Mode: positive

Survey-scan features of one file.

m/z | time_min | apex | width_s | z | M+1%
248.978 | 2.52 | 5.1e0 | 2 | - | -
219.013 | 2.52 | 4.1e0 | 3 | - | -
114.973 | 2.53 | 1.0e1 | 3 | - | -
102.017 | 2.53 | 7.1e0 | 2 | - | -
143.116 | 2.53 | 4.1e0 | 4 | - | -
103.058 | 2.55 | 1.9e1 | 3 | - | -
149.066 | 2.55 | 3.2e1 | 3 | - | -
159.965 | 2.57 | 9.1e0 | 5 | - | -
143.954 | 2.58 | 9.1e0 | 8 | - | -
169.980 | 2.58 | 7.1e0 | 7 | - | -
110.018 | 2.58 | 5.1e0 | 10 | - | -
137.061 | 2.60 | 1.7e1 | 3 | - | -
186.965 | 2.60 | 2.3e1 | 4 | - | -
138.974 | 2.60 | 3.0e0 | 4 | - | -
112.019 | 2.62 | 7.1e0 | 4 | - | -
102.023 | 2.62 | 4.1e0 | 3 | - | -
111.021 | 2.63 | 2.4e1 | 10 | - | -
156.967 | 2.63 | 8.1e0 | 9 | - | -
186.957 | 2.65 | 1.9e1 | 4 | - | -
158.003 | 2.65 | 1.5e1 | 3 | - | -
112.957 | 2.65 | 7.1e0 | 7 | - | -
371.017 | 2.66 | 1.9e1 | 4 | - | -
155.030 | 2.66 | 1.8e1 | 3 | - | -
102.091 | 2.66 | 5.1e0 | 6 | - | -
201.123 | 2.66 | 4.9e0 | 3 | - | -
116.976 | 2.66 | 5.1e0 | 4 | - | -
149.036 | 2.66 | 3.0e0 | 4 | - | -
117.964 | 2.67 | 6.1e0 | 4 | - | -
114.970 | 2.69 | 9.1e0 | 9 | - | -
186.963 | 2.70 | 2.4e1 | 3 | - | -
309.093 | 2.70 | 4.1e0 | 3 | - | -
308.097 | 2.71 | 2.1e1 | 5 | - | -
112.961 | 2.72 | 8.1e0 | 4 | - | -
127.965 | 2.72 | 2.0e0 | 4 | - | -
173.127 | 2.73 | 1.3e1 | 4 | - | -
112.076 | 2.74 | 4.1e0 | 4 | - | -
102.094 | 2.75 | 1.0e1 | 5 | - | -
114.979 | 2.75 | 8.1e0 | 3 | - | -
201.014 | 2.75 | 3.0e0 | 5 | - | -
155.006 | 2.76 | 7.1e0 | 2 | - | -
108.954 | 2.76 | 2.0e0 | 5 | - | -
404.158 | 2.77 | 2.5e1 | 3 | - | -
100.510 | 2.77 | 1.0e1 | 7 | - | -
139.027 | 2.77 | 5.1e0 | 3 | - | -
135.946 | 2.77 | 3.0e0 | 6 | - | -
158.007 | 2.78 | 1.8e1 | 5 | - | -
546.272 | 2.78 | 5.1e0 | 2 | - | -
166.085 | 2.78 | 4.1e0 | 3 | - | -
116.979 | 2.78 | 3.0e0 | 5 | - | -
260.163 | 2.79 | 2.0e1 | 3 | - | -
170.976 | 2.79 | 2.0e0 | 4 | - | -
112.968 | 2.80 | 6.5e0 | 4 | - | -
241.896 | 2.81 | 6.1e0 | 5 | - | -
172.001 | 2.82 | 8.1e0 | 4 | - | -
112.018 | 2.82 | 7.1e0 | 5 | - | -
166.092 | 2.82 | 5.1e0 | 6 | - | -
186.960 | 2.82 | 2.8e1 | 8 | - | -
186.960 | 2.85 | 2.8e1 | 8 | - | -
259.049 | 2.86 | 2.7e1 | 3 | - | -
254.088 | 2.86 | 1.1e1 | 4 | - | -
158.000 | 2.88 | 1.4e1 | 9 | - | -
117.937 | 2.88 | 7.1e0 | 8 | - | -
159.969 | 2.88 | 9.1e0 | 4 | - | -
127.964 | 2.88 | 3.0e0 | 3 | - | -
111.020 | 2.89 | 1.9e1 | 8 | - | -
140.967 | 2.90 | 4.1e0 | 5 | - | -
171.997 | 2.91 | 9.1e0 | 3 | - | -
153.015 | 2.91 | 3.0e0 | 4 | - | -
506.214 | 2.91 | 2.0e0 | 4 | - | -
303.894 | 2.92 | 4.1e0 | 4 | - | -
335.110 | 2.93 | 1.3e1 | 3 | - | -
470.133 | 2.93 | 4.8e0 | 3 | - | -
114.972 | 2.94 | 9.3e0 | 3 | - | -
116.977 | 2.94 | 5.1e0 | 4 | - | -
142.962 | 2.95 | 6.1e0 | 4 | - | -
332.210 | 2.96 | 1.3e1 | 3 | - | -
111.989 | 2.96 | 1.0e1 | 4 | - | -
359.248 | 2.96 | 1.0e1 | 4 | - | -
111.519 | 2.97 | 2.0e0 | 4 | - | -
112.951 | 2.98 | 4.1e0 | 4 | - | -
229.158 | 2.98 | 1.0e1 | 2 | - | -
202.951 | 2.98 | 4.1e0 | 4 | - | -
112.019 | 2.99 | 1.2e1 | 4 | - | -
156.967 | 3.00 | 1.2e1 | 2 | - | -
558.157 | 3.00 | 2.0e0 | 6 | - | -
186.961 | 3.01 | 3.5e1 | 8 | - | -
102.014 | 3.02 | 6.5e0 | 7 | - | -
111.025 | 3.04 | 2.2e1 | 6 | - | -
130.014 | 3.04 | 3.3e0 | 7 | - | -
352.149 | 3.04 | 2.0e0 | 3 | - | -
114.971 | 3.06 | 1.3e1 | 3 | - | -
115.965 | 3.06 | 9.1e0 | 9 | - | -
155.003 | 3.07 | 6.7e0 | 5 | - | -
433.263 | 3.07 | 2.0e0 | 3 | - | -
111.022 | 3.08 | 2.5e1 | 7 | - | -
157.086 | 3.08 | 5.1e0 | 2 | - | -
375.188 | 3.08 | 4.1e0 | 3 | - | -
186.956 | 3.10 | 2.6e1 | 4 | - | -
116.072 | 3.10 | 7.1e0 | 5 | - | -
117.932 | 3.10 | 5.1e0 | 3 | - | -
229.160 | 3.12 | 3.7e1 | 7 | - | -
112.968 | 3.12 | 6.1e0 | 3 | - | -
157.085 | 3.12 | 5.4e0 | 4 | - | -
221.085 | 3.12 | 4.1e0 | 3 | - | -
101.052 | 3.12 | 3.0e0 | 7 | - | -
157.038 | 3.12 | 3.0e0 | 2 | - | -
115.964 | 3.13 | 9.1e0 | 4 | - | -
143.970 | 3.13 | 9.1e0 | 4 | - | -
116.075 | 3.15 | 5.1e0 | 4 | - | -
277.121 | 3.15 | 5.1e0 | 4 | - | -
112.516 | 3.15 | 3.0e0 | 5 | - | -
145.961 | 3.15 | 3.0e0 | 3 | - | -
185.985 | 3.16 | 5.1e0 | 5 | - | -
127.966 | 3.16 | 4.1e0 | 4 | - | -
102.505 | 3.16 | 2.0e0 | 7 | - | -
115.970 | 3.19 | 1.2e1 | 4 | - | -
221.105 | 3.19 | 7.1e0 | 3 | - | -
202.956 | 3.19 | 6.1e0 | 4 | - | -
142.963 | 3.19 | 6.1e0 | 5 | - | -
146.061 | 3.20 | 2.8e1 | 3 | - | -
149.961 | 3.20 | 4.3e0 | 6 | - | -
147.068 | 3.21 | 5.1e0 | 3 | - | -
113.057 | 3.22 | 1.2e1 | 3 | - | -
158.008 | 3.24 | 1.2e1 | 4 | - | -
100.513 | 3.26 | 8.1e0 | 7 | - | -
111.985 | 3.27 | 1.3e1 | 5 | - | -
114.976 | 3.27 | 8.1e0 | 5 | - | -
131.972 | 3.27 | 3.0e0 | 5 | - | -
102.013 | 3.30 | 5.1e0 | 8 | - | -
186.959 | 3.31 | 3.0e1 | 11 | - | -
149.029 | 3.31 | 6.1e0 | 6 | - | -
115.967 | 3.32 | 1.3e1 | 8 | - | -
112.021 | 3.32 | 1.1e1 | 4 | - | -
117.938 | 3.33 | 7.1e0 | 7 | - | -
757.213 | 3.34 | 2.5e1 | 3 | - | -
140.969 | 3.34 | 6.1e0 | 4 | - | -
346.155 | 3.34 | 2.0e0 | 3 | - | -
100.507 | 3.35 | 8.1e0 | 6 | - | -
227.171 | 3.35 | 4.3e0 | 5 | - | -
137.061 | 3.36 | 2.0e0 | 4 | - | -
730.178 | 3.37 | 1.7e1 | 3 | - | -
171.994 | 3.37 | 1.5e1 | 4 | - | -
158.006 | 3.37 | 1.4e1 | 6 | - | -
160.960 | 3.40 | 4.1e0 | 4 | - | -
572.103 | 3.40 | 2.0e0 | 5 | - | -
111.020 | 3.41 | 2.9e1 | 20 | - | -
202.961 | 3.41 | 3.0e0 | 5 | - | -
142.968 | 3.42 | 4.1e0 | 3 | - | -
112.961 | 3.42 | 7.1e0 | 5 | - | -
186.961 | 3.44 | 3.4e1 | 7 | - | -
110.020 | 3.45 | 9.1e0 | 6 | - | -
238.927 | 3.45 | 2.0e0 | 6 | - | -
111.518 | 3.51 | 3.0e0 | 5 | - | -
565.149 | 3.51 | 3.0e0 | 3 | - | -
145.939 | 3.52 | 1.3e1 | 5 | - | -
116.073 | 3.53 | 6.1e0 | 5 | - | -
140.958 | 3.53 | 4.1e0 | 10 | - | -
111.023 | 3.54 | 2.1e1 | 4 | - | -
114.973 | 3.54 | 1.2e1 | 7 | - | -
127.074 | 3.54 | 9.7e0 | 4 | - | -
112.015 | 3.55 | 1.0e1 | 4 | - | -
743.204 | 3.56 | 1.2e1 | 3 | - | -
139.025 | 3.57 | 7.1e0 | 3 | - | -
102.129 | 3.57 | 3.0e0 | 3 | - | -
452.264 | 3.57 | 3.0e0 | 3 | - | -
438.188 | 3.58 | 1.6e1 | 4 | - | -
201.013 | 3.59 | 6.1e0 | 7 | - | -
564.163 | 3.59 | 1.1e1 | 3 | - | -
579.140 | 3.60 | 3.5e1 | 4 | - | -
580.533 | 3.60 | 5.1e0 | 3 | - | -
596.262 | 3.61 | 4.1e0 | 3 | - | -
202.946 | 3.61 | 4.1e0 | 5 | - | -
693.071 | 3.62 | 3.0e1 | 4 | - | -
111.520 | 3.63 | 3.0e0 | 4 | - | -
131.974 | 3.64 | 5.1e0 | 4 | - | -
727.211 | 3.65 | 2.1e1 | 4 | - | -
117.936 | 3.68 | 9.1e0 | 5 | - | -
156.970 | 3.68 | 8.1e0 | 6 | - | -
112.958 | 3.70 | 9.2e0 | 3 | - | -
143.958 | 3.70 | 9.1e0 | 4 | - | -
186.958 | 3.72 | 2.8e1 | 14 | - | -
263.140 | 3.73 | 9.1e0 | 8 | - | -
112.019 | 3.74 | 1.4e1 | 10 | - | -
114.971 | 3.74 | 1.0e1 | 4 | - | -
440.241 | 3.74 | 2.0e0 | 3 | - | -
111.985 | 3.75 | 1.7e1 | 4 | - | -
728.230 | 3.75 | 6.1e0 | 2 | - | -
667.844 | 3.75 | 6.1e0 | 5 | - | -
245.190 | 3.76 | 3.1e1 | 3 | - | -
407.167 | 3.76 | 1.3e1 | 5 | - | -
154.994 | 3.76 | 1.1e1 | 4 | - | -
116.981 | 3.76 | 3.0e0 | 4 | - | -
112.524 | 3.77 | 3.0e0 | 5 | - | -
394.187 | 3.77 | 2.0e0 | 4 | - | -
186.962 | 3.78 | 2.4e1 | 5 | - | -
144.983 | 3.79 | 4.1e0 | 4 | - | -
137.993 | 3.79 | 2.0e0 | 3 | - | -
680.073 | 3.80 | 3.2e1 | 5 | - | -
102.088 | 3.80 | 7.1e0 | 3 | - | -
338.548 | 3.81 | 1.9e1 | 6 | - | -
339.057 | 3.81 | 1.0e1 | 7 | - | -
1216.226 | 3.81 | 1.0e1 | 4 | - | -
177.058 | 3.81 | 7.1e0 | 4 | - | -
139.029 | 3.82 | 6.1e0 | 4 | - | -
143.946 | 3.83 | 4.1e0 | 3 | - | -
115.966 | 3.84 | 1.4e1 | 6 | - | -
114.967 | 3.84 | 1.2e1 | 4 | - | -
609.112 | 3.85 | 1.6e1 | 6 | - | -
636.073 | 3.86 | 9.1e0 | 4 | - | -
338.554 | 3.86 | 2.1e1 | 6 | - | -
582.631 | 3.86 | 2.0e1 | 3 | - | -
600.112 | 3.87 | 2.8e1 | 2 | - | -
603.122 | 3.87 | 2.5e1 | 7 | - | -
207.144 | 3.87 | 1.5e1 | 3 | - | -
599.631 | 3.87 | 9.6e0 | 4 | - | -
1130.311 | 3.88 | 3.1e1 | 2 | - | -
567.653 | 3.88 | 1.8e1 | 2 | - | -
618.066 | 3.89 | 3.2e1 | 2 | - | -
708.070 | 3.89 | 1.0e1 | 3 | - | -
310.039 | 3.89 | 9.1e0 | 4 | - | -
131.979 | 3.90 | 6.1e0 | 2 | - | -
333.043 | 3.92 | 1.5e1 | 4 | - | -
349.152 | 3.93 | 5.1e0 | 4 | - | -
447.093 | 3.94 | 8.1e0 | 3 | - | -
787.209 | 3.95 | 1.1e1 | 4 | - | -
111.517 | 3.95 | 4.5e0 | 6 | - | -
757.220 | 3.96 | 2.9e1 | 2 | - | -
100.510 | 3.97 | 1.1e1 | 16 | - | -
112.957 | 3.97 | 1.1e1 | 5 | - | -
474.287 | 3.98 | 4.1e0 | 4 | - | -
337.058 | 4.00 | 2.6e1 | 5 | - | -
338.074 | 4.00 | 1.1e1 | 4 | - | -
117.935 | 4.01 | 5.1e0 | 5 | - | -
102.021 | 4.03 | 5.1e0 | 5 | - | -
652.802 | 4.03 | 3.4e1 | 3 | - | -
111.984 | 4.04 | 1.5e1 | 13 | - | -
618.077 | 4.05 | 3.0e1 | 3 | - | -
664.098 | 4.05 | 2.0e1 | 3 | - | -
664.077 | 4.06 | 1.7e1 | 5 | - | -
158.009 | 4.06 | 1.6e1 | 6 | - | -
603.112 | 4.06 | 1.2e1 | 2 | - | -
620.074 | 4.06 | 7.4e0 | 3 | - | -
143.039 | 4.06 | 6.1e0 | 4 | - | -
728.212 | 4.08 | 2.8e1 | 4 | - | -
194.504 | 4.10 | 4.3e0 | 3 | - | -
448.107 | 4.11 | 2.0e1 | 4 | - | -
151.043 | 4.12 | 2.7e1 | 3 | - | -
110.019 | 4.12 | 1.0e1 | 10 | - | -
159.106 | 4.14 | 1.3e1 | 4 | - | -
112.965 | 4.14 | 8.1e0 | 3 | - | -
169.976 | 4.14 | 1.2e1 | 5 | - | -
330.555 | 4.15 | 3.4e1 | 4 | - | -
1693.441 | 4.15 | 2.3e1 | 2 | - | -
341.079 | 4.15 | 6.1e0 | 3 | - | -
143.045 | 4.15 | 4.1e0 | 5 | - | -
592.612 | 4.16 | 3.0e1 | 3 | - | -
115.962 | 4.16 | 7.1e0 | 6 | - | -
900.154 | 4.17 | 1.7e1 | 2 | 1 | 88
112.017 | 4.17 | 1.4e1 | 16 | - | -
181.052 | 4.19 | 2.3e1 | 3 | - | -
114.974 | 4.20 | 8.1e0 | 5 | - | -
112.956 | 4.20 | 7.3e0 | 5 | - | -
171.153 | 4.21 | 4.1e0 | 3 | - | -
757.218 | 4.22 | 1.9e1 | 3 | - | -
158.002 | 4.22 | 1.1e1 | 4 | - | -
140.996 | 4.22 | 3.0e0 | 5 | - | -
655.201 | 4.23 | 2.8e1 | 2 | - | -
145.928 | 4.23 | 1.3e1 | 5 | - | -
431.094 | 4.24 | 4.1e0 | 3 | - | -
146.987 | 4.24 | 4.1e0 | 3 | - | -
102.127 | 4.24 | 2.0e0 | 4 | - | -
111.021 | 4.24 | 3.6e1 | 8 | - | -
186.957 | 4.24 | 2.6e1 | 3 | - | -
111.988 | 4.24 | 1.3e1 | 9 | - | -
112.973 | 4.24 | 7.9e0 | 5 | - | -
313.906 | 4.24 | 2.0e0 | 4 | - | -
100.511 | 4.26 | 8.1e0 | 9 | - | -
171.998 | 4.27 | 8.1e0 | 4 | - | -
948.432 | 4.27 | 3.6e0 | 4 | - | -
102.091 | 4.28 | 9.1e0 | 9 | - | -
597.838 | 4.29 | 3.6e1 | 4 | - | -
141.960 | 4.30 | 3.6e1 | 8 | - | -
695.052 | 4.30 | 3.3e0 | 3 | - | -
112.954 | 4.31 | 7.1e0 | 6 | - | -
110.019 | 4.32 | 1.5e1 | 6 | - | -
145.946 | 4.35 | 1.4e1 | 3 | - | -
100.507 | 4.35 | 7.1e0 | 9 | - | -
130.013 | 4.35 | 1.0e1 | 5 | - | -
111.518 | 4.37 | 4.1e0 | 5 | - | -
105.038 | 4.38 | 1.6e1 | 3 | - | -
536.232 | 4.38 | 1.1e1 | 5 | - | -
761.462 | 4.38 | 4.1e0 | 3 | - | -
771.215 | 4.39 | 2.7e1 | 4 | - | -
611.179 | 4.39 | 2.0e1 | 6 | - | -
406.063 | 4.39 | 1.5e1 | 2 | - | -
155.000 | 4.39 | 8.5e0 | 4 | - | -
149.951 | 4.39 | 8.2e0 | 5 | - | -
1304.273 | 4.41 | 1.6e1 | 3 | - | -
840.119 | 4.41 | 2.4e1 | 3 | - | -
663.118 | 4.41 | 1.4e1 | 4 | - | -
541.219 | 4.41 | 9.1e0 | 3 | - | -
647.164 | 4.42 | 3.0e1 | 4 | - | -
225.153 | 4.42 | 5.1e0 | 4 | - | -
560.061 | 4.43 | 6.1e0 | 4 | - | -
793.102 | 4.43 | 5.1e0 | 4 | - | -
481.234 | 4.46 | 1.6e1 | 5 | - | -
169.981 | 4.46 | 1.3e1 | 7 | - | -
159.961 | 4.46 | 7.1e0 | 4 | - | -
215.131 | 4.46 | 2.0e0 | 4 | - | -
579.172 | 4.47 | 2.9e1 | 4 | - | -
114.971 | 4.47 | 1.3e1 | 17 | - | -
419.151 | 4.47 | 4.1e0 | 3 | - | -
258.898 | 4.48 | 7.1e0 | 4 | - | -
143.041 | 4.48 | 6.1e0 | 5 | - | -
482.236 | 4.49 | 2.3e1 | 4 | - | -
112.963 | 4.49 | 1.1e1 | 4 | - | -
110.020 | 4.49 | 1.1e1 | 12 | - | -
737.416 | 4.49 | 9.1e0 | 4 | - | -
542.216 | 4.49 | 6.2e0 | 3 | - | -
737.100 | 4.51 | 1.4e1 | 3 | - | -
130.004 | 4.51 | 7.1e0 | 5 | - | -
593.181 | 4.52 | 8.1e0 | 5 | - | -
715.138 | 4.52 | 2.1e1 | 4 | - | -
145.934 | 4.53 | 1.1e1 | 10 | - | -
579.186 | 4.54 | 2.6e1 | 5 | - | -
100.511 | 4.54 | 8.1e0 | 7 | - | -
102.095 | 4.54 | 7.1e0 | 3 | - | -
129.959 | 4.54 | 6.1e0 | 8 | - | -
597.181 | 4.56 | 7.1e0 | 5 | - | -
115.965 | 4.57 | 1.3e1 | 6 | - | -
102.014 | 4.57 | 5.1e0 | 5 | - | -
207.143 | 4.57 | 2.0e0 | 4 | - | -
609.202 | 4.57 | 1.0e1 | 4 | - | -
127.971 | 4.57 | 5.0e0 | 5 | - | -
112.521 | 4.57 | 4.1e0 | 5 | - | -
126.961 | 4.59 | 6.1e0 | 9 | - | -
139.991 | 4.60 | 8.1e0 | 3 | - | -
581.144 | 4.61 | 1.1e1 | 5 | - | -
141.960 | 4.62 | 3.6e1 | 8 | - | -
111.021 | 4.63 | 3.4e1 | 9 | - | -
607.166 | 4.63 | 3.0e0 | 4 | - | -
359.153 | 4.64 | 3.1e1 | 3 | - | -
130.009 | 4.64 | 6.1e0 | 5 | - | -
111.019 | 4.66 | 3.4e1 | 9 | - | -
593.153 | 4.66 | 3.1e1 | 6 | - | -
137.065 | 4.66 | 2.6e1 | 3 | - | -
565.148 | 4.66 | 9.1e0 | 4 | - | -
787.205 | 4.67 | 3.2e1 | 3 | - | -
102.015 | 4.67 | 5.1e0 | 4 | - | -
165.054 | 4.68 | 2.2e1 | 2 | - | -
159.961 | 4.68 | 8.4e0 | 5 | - | -
145.931 | 4.69 | 1.7e1 | 6 | - | -
114.972 | 4.73 | 1.0e1 | 8 | - | -
135.045 | 4.73 | 8.1e0 | 2 | - | -
110.015 | 4.74 | 1.0e1 | 9 | - | -
577.166 | 4.74 | 2.6e1 | 10 | - | -
479.128 | 4.75 | 1.1e1 | 3 | - | -
401.161 | 4.75 | 2.0e0 | 5 | - | -
111.988 | 4.76 | 1.7e1 | 4 | - | -
434.010 | 4.76 | 5.1e0 | 3 | - | -
160.965 | 4.76 | 4.1e0 | 6 | - | -
241.883 | 4.79 | 5.1e0 | 3 | - | -
101.511 | 4.79 | 3.0e0 | 5 | - | -
159.973 | 4.79 | 1.2e1 | 5 | - | -
143.963 | 4.79 | 7.1e0 | 7 | - | -
100.511 | 4.80 | 1.2e1 | 6 | - | -
182.987 | 4.80 | 8.1e0 | 7 | - | -
595.173 | 4.82 | 3.1e1 | 19 | - | -
112.018 | 4.82 | 1.7e1 | 11 | - | -
758.737 | 4.82 | 3.0e0 | 4 | - | -
375.003 | 4.83 | 2.9e1 | 4 | - | -
577.152 | 4.83 | 2.6e1 | 3 | - | -
171.998 | 4.83 | 1.1e1 | 4 | - | -
102.015 | 4.83 | 8.1e0 | 6 | - | -
827.662 | 4.84 | 4.1e0 | 5 | - | -
854.119 | 4.85 | 2.2e1 | 3 | - | -
763.196 | 4.85 | 2.2e1 | 3 | - | -
209.152 | 4.85 | 1.2e1 | 4 | - | -
503.202 | 4.85 | 4.1e0 | 6 | - | -
332.092 | 4.87 | 3.2e1 | 4 | - | -
1594.329 | 4.87 | 3.0e1 | 4 | 1 | 100
1564.317 | 4.87 | 2.5e1 | 3 | - | -
799.181 | 4.87 | 1.4e1 | 5 | - | -
1624.306 | 4.87 | 1.2e1 | 4 | - | -
495.138 | 4.87 | 1.2e1 | 4 | - | -
799.664 | 4.87 | 1.1e1 | 4 | - | -
130.007 | 4.87 | 1.0e1 | 6 | - | -
797.676 | 4.88 | 2.5e1 | 4 | - | -
870.135 | 4.88 | 1.4e1 | 3 | - | -
413.066 | 4.89 | 3.0e1 | 5 | - | -
824.637 | 4.89 | 1.4e1 | 3 | - | -
624.272 | 4.89 | 1.2e1 | 9 | - | -
405.075 | 4.89 | 7.2e0 | 4 | - | -
102.087 | 4.89 | 4.4e0 | 3 | - | -
112.015 | 4.90 | 2.0e1 | 5 | - | -
336.207 | 4.90 | 7.1e0 | 2 | - | -
656.201 | 4.91 | 3.5e1 | 4 | - | -
385.128 | 4.91 | 2.7e1 | 4 | - | -
115.963 | 4.91 | 1.1e1 | 9 | - | -
130.013 | 4.91 | 9.1e0 | 3 | - | -
